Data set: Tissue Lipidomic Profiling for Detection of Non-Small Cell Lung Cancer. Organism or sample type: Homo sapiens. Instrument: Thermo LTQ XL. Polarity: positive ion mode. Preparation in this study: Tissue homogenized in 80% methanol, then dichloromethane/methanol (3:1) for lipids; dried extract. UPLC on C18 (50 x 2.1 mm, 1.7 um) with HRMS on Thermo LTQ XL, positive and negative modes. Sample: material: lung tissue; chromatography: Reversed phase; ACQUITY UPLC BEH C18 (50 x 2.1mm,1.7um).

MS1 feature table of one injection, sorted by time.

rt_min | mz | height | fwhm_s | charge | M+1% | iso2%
14.64 | 644.5972 | 1.5e6 | 16 | 1 | 44 | -
14.64 | 976.7705 | 1.2e6 | 14 | 1 | 84 | 63
14.64 | 722.6669 | 1.1e6 | 15 | - | - | -
14.64 | 845.6092 | 9.0e5 | 25 | - | - | -
14.64 | 1095.9461 | 7.7e5 | 25 | - | - | -
14.66 | 955.8093 | 3.5e6 | 13 | 1 | 37 | -
14.66 | 313.2735 | 2.9e6 | 14 | - | - | -
14.66 | 1170.8824 | 2.9e6 | 10 | 1 | 93 | -
14.66 | 1014.7845 | 2.2e6 | 9 | 1 | 53 | -
14.66 | 920.3108 | 1.8e6 | 11 | 1 | 80 | 72
14.66 | 863.7515 | 1.8e6 | 19 | - | - | -
14.66 | 1080.8203 | 1.5e6 | 14 | 1 | 65 | -
14.66 | 1108.9249 | 1.5e6 | 73 | 1 | 83 | -
14.66 | 101.7525 | 9.8e5 | 11 | - | - | -
14.66 | 835.6664 | 8.7e5 | 20 | - | - | -
14.66 | 1106.9077 | 7.2e5 | 16 | 1 | 105 | -
14.68 | 982.7813 | 5.4e6 | 10 | 1 | 70 | -
14.68 | 1004.7891 | 4.2e6 | 10 | 1 | 61 | -
14.68 | 892.7386 | 3.6e6 | 10 | - | - | -
14.68 | 551.5030 | 3.2e6 | 13 | 1 | 43 | -
14.68 | 101.6410 | 1.5e6 | 16 | - | - | -
14.68 | 1130.8717 | 1.5e6 | 9 | 1 | 72 | -
14.68 | 602.5871 | 1.3e6 | 48 | - | - | -
14.68 | 1057.8918 | 1.3e6 | 79 | - | - | -
14.68 | 571.5832 | 1.1e6 | 9 | - | - | -
14.68 | 1013.7750 | 1.0e6 | 13 | - | - | -
14.70 | 1156.8878 | 7.8e6 | 10 | 1 | 82 | 32
14.70 | 603.5345 | 7.1e6 | 14 | 1 | 42 | -
14.70 | 900.7379 | 5.7e6 | 10 | 1 | 70 | -
14.70 | 703.6015 | 5.5e6 | 11 | 1 | 51 | -
14.70 | 707.6693 | 3.2e6 | 9 | 1 | 50 | -
14.70 | 740.5220 | 2.7e6 | 10 | 1 | 39 | -
14.70 | 1018.8224 | 8.2e5 | 10 | - | - | -
14.70 | 748.6826 | 8.0e5 | 6 | - | - | -
14.73 | 1056.8220 | 7.5e6 | 11 | 1 | 69 | 23
14.73 | 940.7975 | 4.4e6 | 23 | - | - | -
14.73 | 712.6441 | 3.5e6 | 9 | 1 | 55 | -
14.73 | 1054.2968 | 2.8e6 | 9 | 1 | 104 | 92
14.73 | 361.2734 | 2.1e6 | 13 | - | - | -
14.73 | 1139.8610 | 1.7e6 | 10 | 1 | 56 | -
14.73 | 675.6179 | 1.5e6 | 11 | - | - | -
14.73 | 768.5535 | 1.3e6 | 19 | 1 | 49 | -
14.73 | 756.7009 | 1.1e6 | 13 | - | - | -
14.73 | 810.6778 | 9.3e5 | 14 | - | - | -
14.73 | 766.5384 | 9.0e5 | 11 | - | - | -
14.73 | 650.5876 | 7.0e5 | 6 | - | - | -
14.75 | 666.6706 | 3.8e6 | 18 | 1 | 48 | -
14.75 | 1196.8984 | 2.6e6 | 8 | 1 | 85 | 32
14.75 | 1039.8837 | 2.5e6 | 40 | 1 | 68 | -
14.75 | 909.7917 | 2.3e6 | 16 | 1 | 38 | -
14.75 | 762.6189 | 2.3e6 | 7 | - | - | -
14.75 | 718.5374 | 1.5e6 | 10 | - | - | -
14.75 | 365.3202 | 1.3e6 | 9 | - | - | -
14.75 | 1009.7986 | 1.3e6 | 15 | - | - | -
14.75 | 283.2824 | 1.0e6 | 73 | - | - | -
14.75 | 926.7517 | 8.8e5 | 11 | - | - | -
14.75 | 704.6906 | 8.8e5 | 7 | - | - | -
14.75 | 1146.8835 | 7.6e5 | 6 | - | - | -
14.77 | 828.7259 | 2.8e6 | 6 | - | - | -
14.77 | 846.7322 | 1.4e6 | 6 | - | - | -
14.77 | 1082.8441 | 1.1e6 | 16 | 1 | 78 | -
14.77 | 722.5081 | 9.9e5 | 46 | - | - | -
14.77 | 1058.8966 | 9.6e5 | 62 | - | - | -
14.77 | 308.2946 | 9.0e5 | 11 | - | - | -
14.77 | 677.6330 | 8.9e5 | 21 | - | - | -
14.77 | 928.7966 | 8.0e5 | 14 | - | - | -
14.77 | 1046.8173 | 7.8e5 | 10 | - | - | -
14.77 | 744.5540 | 7.6e5 | 7 | - | - | -
14.79 | 861.7715 | 1.6e6 | 7 | - | - | -
14.79 | 871.7678 | 1.0e6 | 7 | - | - | -
14.79 | 642.6265 | 8.5e5 | 8 | - | - | -
14.81 | 941.8047 | 5.6e6 | 13 | 1 | 91 | -
14.81 | 892.7917 | 4.3e6 | 23 | - | - | -
14.81 | 735.6276 | 3.9e6 | 8 | 1 | 55 | -
14.81 | 858.6931 | 2.7e6 | 9 | 1 | 51 | -
14.81 | 700.6578 | 2.5e6 | 8 | 1 | 60 | -
14.81 | 1016.8027 | 2.3e6 | 16 | 1 | 76 | -
14.81 | 558.5606 | 1.8e6 | 14 | - | - | -
14.81 | 736.7285 | 1.4e6 | 7 | - | - | -
14.81 | 902.7825 | 9.5e5 | 24 | 1 | 80 | -
14.81 | 866.7762 | 9.3e5 | 46 | - | - | -
14.81 | 186.0437 | 7.5e5 | 78 | - | - | -
14.83 | 918.8074 | 7.4e6 | 33 | 1 | 56 | -
14.83 | 967.8219 | 4.8e6 | 7 | 1 | 80 | -
14.83 | 883.7722 | 2.3e6 | 32 | 1 | 61 | -
14.85 | 940.7661 | 4.3e6 | 8 | - | - | -
14.85 | 1070.8502 | 1.4e6 | 10 | 1 | 64 | -
14.85 | 650.6777 | 1.1e6 | 9 | - | - | -
14.85 | 865.7662 | 1.0e6 | 25 | - | - | -
14.85 | 761.5875 | 8.1e5 | 8 | - | - | -
14.85 | 925.7822 | 8.0e5 | 15 | - | - | -
14.87 | 130.3203 | 3.4e6 | 8 | - | - | -
14.87 | 130.4318 | 2.8e6 | 8 | - | - | -
14.87 | 130.5433 | 1.3e6 | 7 | - | - | -
14.87 | 130.3178 | 1.1e6 | 8 | - | - | -
14.87 | 1194.8802 | 9.8e5 | 5 | - | - | -
14.87 | 931.8132 | 9.5e5 | 17 | - | - | -
14.87 | 130.4293 | 9.1e5 | 6 | - | - | -
14.87 | 684.6287 | 7.1e5 | 5 | - | - | -
14.87 | 970.8396 | 6.8e5 | 15 | - | - | -
